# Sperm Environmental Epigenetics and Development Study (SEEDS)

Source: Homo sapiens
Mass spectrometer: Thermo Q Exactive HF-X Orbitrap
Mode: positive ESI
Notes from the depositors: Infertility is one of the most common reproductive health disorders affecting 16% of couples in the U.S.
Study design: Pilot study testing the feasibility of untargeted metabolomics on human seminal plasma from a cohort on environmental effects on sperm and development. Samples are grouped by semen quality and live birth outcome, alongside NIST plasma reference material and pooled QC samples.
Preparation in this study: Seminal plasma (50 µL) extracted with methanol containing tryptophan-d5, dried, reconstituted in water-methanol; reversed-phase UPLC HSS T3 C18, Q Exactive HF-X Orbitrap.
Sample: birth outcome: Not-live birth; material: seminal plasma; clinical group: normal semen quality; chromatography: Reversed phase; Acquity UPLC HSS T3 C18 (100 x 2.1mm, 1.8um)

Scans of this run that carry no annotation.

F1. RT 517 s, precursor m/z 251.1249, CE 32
236.993   0.636
236.943   0.092
222.975   0.074
220.995   0.106
218.980   0.560
206.980   1.000
204.966   0.116
193.086   0.084
192.965   0.110
188.969   0.769
174.953   0.147
173.013   0.076
147.836   0.076

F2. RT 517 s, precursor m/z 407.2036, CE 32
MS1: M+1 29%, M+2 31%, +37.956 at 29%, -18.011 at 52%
407.203   1.000
389.176   0.040
365.242   0.033
302.813   0.020
236.166   0.017
99.079   0.018
86.096   0.018
84.081   0.021
81.070   0.024

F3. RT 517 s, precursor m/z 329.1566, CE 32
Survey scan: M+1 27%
311.166   0.617
293.148   0.340
255.122   0.980
183.064   0.548
147.088   0.355
137.057   0.380
131.093   0.333
123.043   0.465
98.985   1.000
50.071   0.326

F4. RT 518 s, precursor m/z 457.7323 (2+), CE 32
440.265   1.000
439.238   0.121
422.251   0.087
318.211   0.227
317.210   0.135
300.205   0.226
299.200   0.128
282.193   0.116
263.197   0.086
158.046   0.200
116.034   0.334
93.070   0.069
81.070   0.079
72.081   0.075

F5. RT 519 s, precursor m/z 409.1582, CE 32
391.208   1.000
251.089   0.151
181.059   0.470

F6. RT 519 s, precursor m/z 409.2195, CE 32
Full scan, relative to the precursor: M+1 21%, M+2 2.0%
409.225   1.000
391.209   0.038
251.092   0.006
181.058   0.016

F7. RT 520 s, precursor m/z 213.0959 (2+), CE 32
204.594   0.132
204.091   0.774
198.987   0.571
195.588   0.162
195.085   1.000
186.080   0.447
183.913   0.249
182.992   0.109
181.087   0.147
177.086   0.175
168.975   0.162
168.080   0.372
110.072   0.107
88.076   0.183

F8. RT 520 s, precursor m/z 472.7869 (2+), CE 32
730.434   0.158
583.381   0.053
488.308   0.052
375.223   0.076
243.135   0.092
242.186   0.114
215.139   0.316
188.147   0.066
187.144   1.000
142.123   0.057
129.102   0.437
101.071   0.093
86.096   0.202
84.081   0.078

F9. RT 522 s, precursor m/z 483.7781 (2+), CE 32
752.410   0.393
483.776   1.000
465.269   0.764
401.255   0.263
300.204   0.285
201.059   0.370
200.056   0.592
187.144   0.920
183.048   0.300
182.044   0.508
154.050   0.269
152.056   0.522
110.071   0.254
84.044   0.294

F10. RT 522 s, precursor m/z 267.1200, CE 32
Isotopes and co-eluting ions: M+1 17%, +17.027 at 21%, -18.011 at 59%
267.116   1.000
252.893   0.063
113.726   0.065
80.152   0.054
56.790   0.048

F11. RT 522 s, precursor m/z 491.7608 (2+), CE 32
491.760   1.000
474.277   0.222
469.741   0.207
346.694   0.162
156.963   0.142
156.078   0.285
118.358   0.126
113.940   0.119
110.072   0.404

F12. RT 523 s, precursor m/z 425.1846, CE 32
425.183   1.000
407.171   0.202
389.159   0.132
297.108   0.077
246.120   0.063
148.928   0.062

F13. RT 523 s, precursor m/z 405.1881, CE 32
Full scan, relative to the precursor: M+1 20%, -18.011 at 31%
405.185   1.000
387.154   0.246
369.143   0.020
331.124   0.038
329.104   0.025
317.095   0.017
313.109   0.033
307.079   0.017
112.991   0.017
94.097   0.016

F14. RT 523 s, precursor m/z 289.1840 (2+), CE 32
271.170   0.629
236.661   0.217
231.142   0.237
230.145   0.207
227.657   0.634
218.652   0.227
217.123   1.000
211.147   0.201
171.118   0.213
169.102   0.226
157.101   0.279
131.086   0.201
86.032   0.279
85.028   0.603

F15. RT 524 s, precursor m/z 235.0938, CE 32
220.987   0.254
207.058   0.279
202.986   0.288
189.045   0.221
179.108   0.154
175.113   0.183
172.996   0.397
170.997   0.270
170.957   0.150
163.029   0.162
109.005   1.000
84.960   0.304
64.997   0.324
63.000   0.174

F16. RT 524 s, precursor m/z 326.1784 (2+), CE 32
378.494   0.503
285.164   0.568
152.057   1.000
53.511   0.443

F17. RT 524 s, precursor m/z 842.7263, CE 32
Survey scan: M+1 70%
195.086   0.602
167.095   0.334
136.079   0.288
122.071   0.340
120.081   0.491
110.072   1.000
86.096   0.854
84.045   0.678
72.081   0.358
70.065   0.983

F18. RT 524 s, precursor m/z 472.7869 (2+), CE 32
455.278   0.151
454.280   0.620
429.295   0.048
428.289   0.203
372.150   0.060
263.198   0.061
187.145   0.167
172.060   0.105
146.081   0.057
130.050   1.000
129.102   0.080
86.096   0.049
84.080   0.053
84.044   0.048

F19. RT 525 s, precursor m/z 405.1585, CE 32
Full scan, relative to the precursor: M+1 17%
387.148   1.000
369.134   0.086
347.116   0.070
331.124   0.202
329.107   0.104
317.107   0.051
313.110   0.152
307.082   0.034
289.072   0.044
279.089   0.039
265.076   0.031
261.081   0.060
185.049   0.038
112.991   0.031

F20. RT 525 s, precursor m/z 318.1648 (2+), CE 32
614.331   0.293
613.337   1.000
339.800   0.077
322.945   0.141
304.935   0.100
300.200   0.342
229.141   0.150
220.882   0.210
218.867   0.228
202.873   0.167
186.134   0.093
142.122   0.173
133.008   0.083
104.947   0.084

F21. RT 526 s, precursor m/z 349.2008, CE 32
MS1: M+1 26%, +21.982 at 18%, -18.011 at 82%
349.198   0.851
331.190   1.000
313.180   0.713
295.170   0.311
277.157   0.136
237.128   0.127
229.123   0.118
217.125   0.144
199.112   0.137
185.096   0.231
159.081   0.172
113.059   0.117
109.065   0.140
85.065   0.206

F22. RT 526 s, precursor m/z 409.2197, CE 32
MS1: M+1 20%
409.220   1.000
391.209   0.027

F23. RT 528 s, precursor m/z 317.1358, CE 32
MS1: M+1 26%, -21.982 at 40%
317.137   1.000
299.198   0.210
299.134   0.039
281.191   0.064
218.889   0.047
201.047   0.045

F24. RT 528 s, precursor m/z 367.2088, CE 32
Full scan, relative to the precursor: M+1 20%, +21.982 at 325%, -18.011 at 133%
367.212   1.000
349.200   0.135
331.194   0.175
313.179   0.106
295.168   0.079
277.161   0.052
81.071   0.049

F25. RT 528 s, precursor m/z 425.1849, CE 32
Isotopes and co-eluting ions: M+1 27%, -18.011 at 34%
425.187   1.000
407.173   0.276
389.166   0.172
212.065   0.092
82.099   0.088

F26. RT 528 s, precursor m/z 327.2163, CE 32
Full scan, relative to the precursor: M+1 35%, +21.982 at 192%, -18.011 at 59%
313.203   0.303
226.030   0.217
152.950   0.226
98.984   1.000

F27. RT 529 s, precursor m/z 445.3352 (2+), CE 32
445.331   0.514
436.831   0.558
436.331   1.000
435.829   0.134
427.821   0.171
427.333   0.323
418.814   0.205
418.320   0.129
409.811   0.109
129.138   0.140
112.112   0.344
98.096   0.088
84.081   0.236
81.070   0.083

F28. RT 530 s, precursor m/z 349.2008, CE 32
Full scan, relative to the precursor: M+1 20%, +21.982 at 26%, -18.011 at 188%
331.191   1.000
313.180   0.717
295.170   0.570
277.159   0.248
271.170   0.187
267.173   0.142
253.158   0.146
215.106   0.127
199.112   0.134
187.111   0.206
169.101   0.146
145.102   0.131
143.086   0.127
107.049   0.137

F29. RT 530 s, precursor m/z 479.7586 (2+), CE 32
441.269   0.134
328.187   0.332
259.093   0.133
258.108   0.171
241.083   0.161
229.119   0.510
213.160   0.113
201.124   1.000
148.061   0.286
130.050   0.163
102.055   0.153
86.096   0.381
84.045   0.291
72.081   0.136

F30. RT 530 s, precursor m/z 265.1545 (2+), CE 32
265.153   1.000
256.649   0.133
256.150   0.402
251.008   0.237
249.115   0.104
247.148   0.105
242.151   0.142
237.908   0.208
233.145   0.240
232.997   0.205
220.994   0.384
208.883   0.106
202.985   0.308
110.072   0.128

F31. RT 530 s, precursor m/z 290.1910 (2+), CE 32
465.332   0.793
420.327   0.317
419.328   0.442
237.673   0.305
229.166   0.548
228.665   1.000
220.881   0.356
220.158   0.714
219.660   0.996
218.870   0.778
214.667   0.387
211.147   0.895
205.665   0.514
87.056   0.786

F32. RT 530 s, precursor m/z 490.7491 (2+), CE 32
753.383   0.115
752.383   0.401
653.310   0.209
540.225   0.134
328.186   0.071
298.105   0.073
229.118   0.293
202.126   0.061
201.123   1.000
156.102   0.098
141.102   0.075
137.046   0.067
86.097   0.208
72.081   0.101

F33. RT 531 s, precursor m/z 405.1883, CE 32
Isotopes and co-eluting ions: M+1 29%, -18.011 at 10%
405.188   1.000
387.152   0.059
369.136   0.010
359.186   0.005
347.118   0.006
331.123   0.009
313.114   0.006
307.085   0.008
289.073   0.005

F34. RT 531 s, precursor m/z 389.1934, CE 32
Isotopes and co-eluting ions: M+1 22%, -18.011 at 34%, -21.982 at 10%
389.193   1.000
371.184   0.026

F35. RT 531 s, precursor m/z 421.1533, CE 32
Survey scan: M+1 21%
403.134   0.669
389.189   0.056
385.125   0.163
343.092   0.066
333.098   0.055
329.082   0.213
295.084   0.607
277.076   1.000
259.066   0.421
211.107   0.047

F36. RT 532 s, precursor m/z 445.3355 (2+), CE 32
839.507   0.350
436.829   0.453
436.324   1.000
435.823   0.853
428.135   0.400
427.827   0.379
413.140   0.328
184.202   0.291
112.112   0.624
99.081   0.436
98.833   0.322
84.081   0.378

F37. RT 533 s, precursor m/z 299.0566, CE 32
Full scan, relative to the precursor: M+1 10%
299.059   0.869
285.040   0.701
283.038   0.110
281.190   0.089
281.052   0.158
267.033   0.287
257.009   0.081
247.027   0.148
229.015   1.000
211.004   0.474
192.995   0.178
182.973   0.118
164.963   0.091
84.960   0.141

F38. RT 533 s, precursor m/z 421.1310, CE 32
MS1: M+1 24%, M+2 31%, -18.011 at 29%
403.123   1.000
385.117   0.225
347.093   0.111
345.075   0.084
333.078   0.107
331.095   0.073
329.083   0.506
305.049   0.114
295.081   0.118
277.071   0.145
259.062   0.071
225.022   0.079
208.095   0.132
120.081   0.077

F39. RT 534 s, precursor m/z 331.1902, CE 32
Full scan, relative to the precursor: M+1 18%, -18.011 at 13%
331.188   1.000
313.180   0.670
295.170   0.289
277.157   0.098
237.126   0.090
229.122   0.113
217.124   0.153
203.107   0.117
201.126   0.125
199.112   0.158
185.096   0.143
159.079   0.105
85.065   0.117
69.070   0.124

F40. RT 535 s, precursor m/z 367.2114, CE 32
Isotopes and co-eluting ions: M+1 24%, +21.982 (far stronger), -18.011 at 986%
331.193   1.000
305.543   0.714
163.039   0.657

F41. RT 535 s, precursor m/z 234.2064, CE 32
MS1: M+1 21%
234.207   1.000
216.110   0.066
202.046   0.135
199.152   0.054
191.982   0.059
186.187   0.281
174.050   0.092
145.049   0.200
131.050   0.106
102.930   0.055
85.909   0.053
84.960   0.125

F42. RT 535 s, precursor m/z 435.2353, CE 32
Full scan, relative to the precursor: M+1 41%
426.313   0.612
417.811   0.497
112.113   1.000
85.029   0.474
84.081   0.743
81.070   0.485

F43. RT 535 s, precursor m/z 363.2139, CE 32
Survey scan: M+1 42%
363.217   1.000
345.170   0.017
216.187   0.019
129.092   0.027
81.899   0.015

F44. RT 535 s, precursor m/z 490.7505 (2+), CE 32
700.354   0.131
472.265   0.118
358.164   0.149
345.140   0.103
281.149   0.179
245.077   0.153
230.114   0.161
182.081   1.000
165.055   0.635
137.046   0.154
136.076   0.701
119.082   0.121
86.097   0.398
72.081   0.849

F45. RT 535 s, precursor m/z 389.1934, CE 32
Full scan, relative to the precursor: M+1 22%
389.193   1.000
371.182   0.027

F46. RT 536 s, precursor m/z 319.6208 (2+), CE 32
525.151   0.081
366.064   0.095
319.621   1.000
310.618   0.060
296.180   0.104
283.024   0.054
264.106   0.159
255.592   0.078
220.884   0.058
218.867   0.050
129.067   0.058
102.055   0.090
86.096   0.368
84.045   0.262

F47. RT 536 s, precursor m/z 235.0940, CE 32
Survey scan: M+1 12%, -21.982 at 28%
235.092   1.000
220.987   0.035
216.103   0.029
207.053   0.049
202.980   0.027
190.874   0.031
189.044   0.055
188.969   0.031
102.986   0.029
98.074   0.025
84.959   0.051

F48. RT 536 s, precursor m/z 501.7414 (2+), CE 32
821.396   0.339
793.399   0.256
773.377   0.594
722.329   0.510
694.337   0.312
484.257   0.325
182.082   1.000
165.055   0.423
152.057   0.648
136.076   0.592
119.082   0.493
86.097   0.379
74.060   0.604
72.081   0.755

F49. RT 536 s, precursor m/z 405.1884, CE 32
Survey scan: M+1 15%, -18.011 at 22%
387.148   1.000
373.199   0.140
369.138   0.180
331.119   0.034
327.119   0.028
307.085   0.080
303.159   0.034
291.092   0.064
289.077   0.044
277.077   0.032
273.088   0.032
259.063   0.054
255.089   0.041
56.965   0.042

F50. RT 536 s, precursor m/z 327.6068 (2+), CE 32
410.029   0.151
382.038   0.204
364.020   0.257
327.609   0.298
305.105   0.114
304.609   0.227
296.103   0.061
295.602   0.100
292.038   0.211
132.101   0.118
102.055   0.107
98.984   0.152
86.096   1.000
84.044   0.422

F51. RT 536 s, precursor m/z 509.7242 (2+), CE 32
509.722   1.000
491.311   0.100
488.212   0.085
487.716   0.249
428.192   0.186
406.179   0.119
405.185   0.076
396.102   0.121
383.178   0.085
380.274   0.080
356.647   0.081
136.076   0.184
86.096   0.095
74.060   0.120

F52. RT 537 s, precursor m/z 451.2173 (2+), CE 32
442.708   0.300
442.210   0.796
405.162   0.491
335.203   1.000
334.203   0.531
288.194   0.280
207.126   0.288
204.066   0.403
182.081   0.736
165.056   0.608
136.075   0.745
86.097   0.447
81.070   0.387
72.080   0.710

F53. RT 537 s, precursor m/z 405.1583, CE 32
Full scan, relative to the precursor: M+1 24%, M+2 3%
405.161   1.000
387.148   0.994
373.199   0.056
369.138   0.138
331.121   0.043
329.102   0.040
327.130   0.032
313.111   0.035
279.090   0.035
277.075   0.034
261.084   0.031
259.064   0.060
255.089   0.033
56.965   0.039

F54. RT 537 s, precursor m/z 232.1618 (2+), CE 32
428.275   0.096
223.659   0.250
223.207   0.042
223.157   1.000
217.955   0.045
214.152   0.103
201.049   0.087
199.945   0.042
183.912   0.125
173.048   0.061
166.104   0.170
143.070   0.094
85.029   0.064
84.081   0.181

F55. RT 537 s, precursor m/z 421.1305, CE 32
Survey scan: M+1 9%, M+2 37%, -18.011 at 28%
421.132   0.092
403.121   1.000
389.188   0.035
385.111   0.169
367.101   0.031
349.114   0.027
331.101   0.129
329.082   0.100
277.053   0.091
259.046   0.034
208.991   0.024
208.099   0.046
180.995   0.030
72.937   0.030

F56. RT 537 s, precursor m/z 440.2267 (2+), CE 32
599.299   0.224
397.904   0.254
318.569   0.238
297.810   0.284
182.081   1.000
165.055   0.773
158.045   0.184
136.076   0.836
116.033   0.181
86.096   0.306
83.343   0.184
72.081   0.537

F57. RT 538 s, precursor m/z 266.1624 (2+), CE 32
251.925   0.333
243.159   0.763
240.965   0.664
238.988   0.371
237.909   1.000
234.153   0.565
220.464   0.213
219.899   0.311
141.198   0.200
108.280   0.206
96.142   0.186
84.960   0.283
65.114   0.192

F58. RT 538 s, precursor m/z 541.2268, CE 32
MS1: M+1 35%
541.230   1.000
523.209   0.636
479.316   0.315
478.317   0.383
437.306   0.316
436.299   0.642
432.313   0.163
373.197   0.458
355.191   0.311
350.235   0.267
304.225   0.166
191.017   0.157
182.780   0.154
86.097   0.143

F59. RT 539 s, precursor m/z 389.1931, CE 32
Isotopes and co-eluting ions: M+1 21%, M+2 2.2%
389.193   1.000
371.184   0.035

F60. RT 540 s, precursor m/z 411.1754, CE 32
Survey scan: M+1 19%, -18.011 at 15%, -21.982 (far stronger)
393.169   1.000
97.985   0.308
56.948   0.329

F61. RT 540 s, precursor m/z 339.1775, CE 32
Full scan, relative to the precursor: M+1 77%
339.180   1.000
322.950   0.047
321.174   0.056
310.924   0.052
220.879   0.047
202.876   0.057
188.173   0.039
57.988   0.044

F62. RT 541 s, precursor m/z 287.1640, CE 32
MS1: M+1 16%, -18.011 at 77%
269.153   1.000
241.159   0.558
229.124   0.285
223.150   0.322
183.119   0.277
169.102   0.287
167.086   0.337
145.102   0.268
143.085   0.375
131.086   0.309
117.070   0.451
107.085   0.306
81.070   0.267
81.033   0.494

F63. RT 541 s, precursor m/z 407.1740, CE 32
407.170   1.000
389.148   0.881
371.132   0.519
363.126   0.664
353.121   0.103
345.116   0.463
335.125   0.061
327.104   0.148
315.132   0.058
227.048   0.041
213.037   0.068
189.037   0.053
72.937   0.096
70.958   0.040

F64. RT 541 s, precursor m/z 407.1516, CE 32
389.148   1.000
371.132   0.584
363.125   0.717
353.125   0.128
345.115   0.553
335.126   0.068
327.105   0.164
315.130   0.071
227.053   0.054
213.036   0.062
189.034   0.045
178.977   0.051
166.977   0.048
72.937   0.096

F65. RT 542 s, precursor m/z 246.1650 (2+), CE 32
246.164   0.275
237.661   0.245
237.160   1.000
231.969   0.086
228.152   0.140
217.953   0.163
213.959   0.144
201.922   0.086
199.944   0.120
183.912   0.347
180.107   0.197
114.103   0.088
71.086   0.071
70.065   0.103

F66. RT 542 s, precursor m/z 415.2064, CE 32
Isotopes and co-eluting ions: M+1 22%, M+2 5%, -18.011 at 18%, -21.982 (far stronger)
415.207   1.000
397.200   0.026
371.188   0.009
353.175   0.018

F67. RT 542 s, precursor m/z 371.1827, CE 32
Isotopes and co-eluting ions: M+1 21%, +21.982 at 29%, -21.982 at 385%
371.187   1.000
353.109   0.030
351.108   0.007
302.790   0.011
259.046   0.007
213.038   0.010
195.103   0.011
159.076   0.033
149.097   0.015
100.938   0.006
56.937   0.006

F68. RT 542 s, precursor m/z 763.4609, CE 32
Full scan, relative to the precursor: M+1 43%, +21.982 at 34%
393.224   1.000
375.209   0.135
357.193   0.026
339.180   0.025
331.177   0.050
86.096   0.027

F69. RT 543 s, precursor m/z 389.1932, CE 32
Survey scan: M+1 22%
389.193   1.000
371.182   0.030

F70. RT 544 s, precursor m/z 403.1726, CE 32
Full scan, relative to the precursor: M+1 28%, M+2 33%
385.105   0.337
347.096   0.183
345.078   0.155
333.082   0.099
331.099   0.186
329.083   1.000
287.077   0.105
277.052   0.204
257.064   0.079
208.992   0.093
204.994   0.116
192.995   0.081
72.937   0.081
55.934   0.100

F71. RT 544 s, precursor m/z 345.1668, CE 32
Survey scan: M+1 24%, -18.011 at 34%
345.171   1.000
331.122   0.040
327.165   0.064
313.114   0.011
309.152   0.022
302.790   0.011
296.954   0.022
231.101   0.015
213.092   0.019
185.097   0.013
171.080   0.010
133.065   0.013
129.073   0.011
105.071   0.011

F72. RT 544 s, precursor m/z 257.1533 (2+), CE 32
242.929   1.000
239.138   0.311
224.917   0.227
221.132   0.160
216.912   0.130
211.146   0.157
197.134   0.268
183.117   0.127
173.095   0.141
169.100   0.131
143.085   0.161
131.085   0.171
129.069   0.132
84.959   0.150

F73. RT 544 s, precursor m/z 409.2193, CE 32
391.180   1.000
373.168   0.334
365.167   0.090
355.159   0.280
347.153   0.736
337.148   0.081
329.142   0.314
311.131   0.084
285.116   0.039
229.091   0.050
221.086   0.046
183.033   0.039
167.037   0.029
153.022   0.028

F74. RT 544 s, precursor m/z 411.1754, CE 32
411.174   1.000
397.153   0.009
393.171   0.101
379.133   0.009
375.167   0.012
373.162   0.040
367.122   0.009
349.161   0.017
341.102   0.008
281.047   0.008
279.095   0.013
267.320   0.008
86.097   0.009
58.000   0.007

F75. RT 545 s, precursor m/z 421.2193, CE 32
421.225   1.000
403.214   0.047
403.116   0.315
389.187   0.033
385.111   0.065
345.077   0.019
331.098   0.018
329.085   0.067
305.049   0.014
277.055   0.025
275.037   0.013
263.038   0.028
202.978   0.013
72.937   0.015

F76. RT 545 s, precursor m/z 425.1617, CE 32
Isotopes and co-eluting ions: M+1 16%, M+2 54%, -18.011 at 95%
411.133   0.174
407.141   0.920
393.116   0.622
389.144   0.423
375.108   0.175
371.132   0.289
363.127   1.000
345.113   0.446
335.115   0.225
333.090   0.265
327.105   0.162

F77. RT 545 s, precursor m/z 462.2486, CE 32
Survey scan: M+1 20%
462.250   1.000
444.261   0.045
417.280   0.041
416.250   0.020
335.172   0.026
264.125   0.023
262.107   0.021
250.107   0.101
237.099   0.026
204.137   0.044
159.093   0.023
120.080   0.020
110.071   0.027
81.070   0.038

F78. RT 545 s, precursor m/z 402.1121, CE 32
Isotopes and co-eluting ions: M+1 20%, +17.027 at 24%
402.111   1.000
328.075   0.522
276.042   0.627
256.811   0.484
212.245   0.433
178.127   0.466
136.076   0.678

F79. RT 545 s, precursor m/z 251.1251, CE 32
251.129   1.000
241.024   0.266
236.989   0.265
233.123   0.060
224.993   0.169
223.014   0.564
220.996   0.064
218.980   0.258
206.981   0.596
205.005   0.092
204.963   0.068
188.969   0.310
98.985   0.058
84.960   0.058

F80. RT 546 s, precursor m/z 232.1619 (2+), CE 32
223.157   0.336
219.029   0.378
217.954   0.447
213.958   0.196
203.937   0.165
201.923   0.296
201.047   0.538
199.944   0.256
183.913   1.000
174.128   0.194
173.050   0.360
143.070   0.547
85.028   0.415
84.960   0.156

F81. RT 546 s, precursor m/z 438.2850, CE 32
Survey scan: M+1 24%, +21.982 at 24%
438.290   1.000
420.274   0.136
406.266   0.106
357.199   0.090
302.815   0.135
216.039   0.099
84.079   0.107
78.072   0.106
50.999   0.082

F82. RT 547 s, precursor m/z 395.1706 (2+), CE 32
788.408   0.059
626.270   0.148
386.663   0.088
377.230   0.263
338.161   0.056
337.657   0.261
329.148   0.073
313.641   0.116
273.136   0.060
136.076   1.000
119.049   0.120
107.050   0.085
91.437   0.051
91.055   0.081

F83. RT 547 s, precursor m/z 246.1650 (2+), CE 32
237.661   0.138
237.160   0.632
231.970   0.268
228.155   0.082
217.954   0.537
213.959   0.321
203.937   0.172
201.922   0.276
199.943   0.343
185.928   0.143
183.912   1.000
180.108   0.081
168.925   0.067
114.103   0.064

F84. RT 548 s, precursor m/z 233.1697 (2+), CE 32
224.666   0.274
224.165   1.000
219.021   0.293
215.159   0.307
210.667   0.085
210.167   0.383
205.011   0.134
201.046   0.761
189.017   0.112
173.049   0.500
167.112   0.137
155.038   0.190
84.960   0.130
84.081   0.114

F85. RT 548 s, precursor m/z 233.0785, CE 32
233.076   1.000
224.164   0.826
219.021   0.350
215.159   0.211
210.167   0.260
205.010   0.219
201.046   0.759
191.058   0.121
189.017   0.124
173.049   0.612
167.112   0.103
155.039   0.196
84.960   0.173
84.080   0.091

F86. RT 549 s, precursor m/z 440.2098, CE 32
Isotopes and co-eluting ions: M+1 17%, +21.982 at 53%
440.212   0.631
422.201   1.000
404.193   0.192
397.907   0.061
358.202   0.080
338.141   0.056
315.197   0.150
314.139   0.075
297.184   0.094
254.083   0.042
240.069   0.098
228.067   0.111
216.897   0.044
105.070   0.043

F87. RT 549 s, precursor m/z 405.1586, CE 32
387.144   1.000
373.199   0.936
369.130   0.231
361.111   0.101
349.110   0.097
335.112   0.195
331.104   0.352
317.095   0.094
313.105   0.101
303.157   0.119
302.780   0.088
291.091   0.117
273.079   0.157
271.093   0.245

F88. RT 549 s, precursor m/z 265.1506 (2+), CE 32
352.252   0.238
251.087   0.774
251.007   0.642
237.028   0.253
232.996   0.727
220.997   1.000
208.884   0.314
202.984   0.570
195.635   0.438
110.300   0.204
98.975   0.203
95.085   0.190
85.028   0.590
84.960   0.224

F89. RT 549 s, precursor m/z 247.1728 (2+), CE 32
247.174   0.214
238.669   0.259
238.168   1.000
229.661   0.065
229.162   0.204
224.671   0.074
224.170   0.303
215.662   0.059
215.165   0.145
181.116   0.088
167.118   0.127
132.078   0.058
114.103   0.090
70.065   0.070

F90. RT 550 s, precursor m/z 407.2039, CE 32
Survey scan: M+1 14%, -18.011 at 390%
389.164   1.000
375.213   0.220
371.152   0.148
363.135   0.065
361.129   0.047
349.133   0.042
345.137   0.209
337.127   0.085
333.139   0.301
331.119   0.054
319.124   0.062
315.127   0.140
305.172   0.032
56.965   0.034

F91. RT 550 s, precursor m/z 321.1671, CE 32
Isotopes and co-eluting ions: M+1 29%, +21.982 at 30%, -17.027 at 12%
321.169   1.000
303.157   0.219
222.882   0.031
206.888   0.045
204.872   0.031
204.074   0.342
203.070   0.154
182.785   0.031
113.941   0.033
100.013   0.032
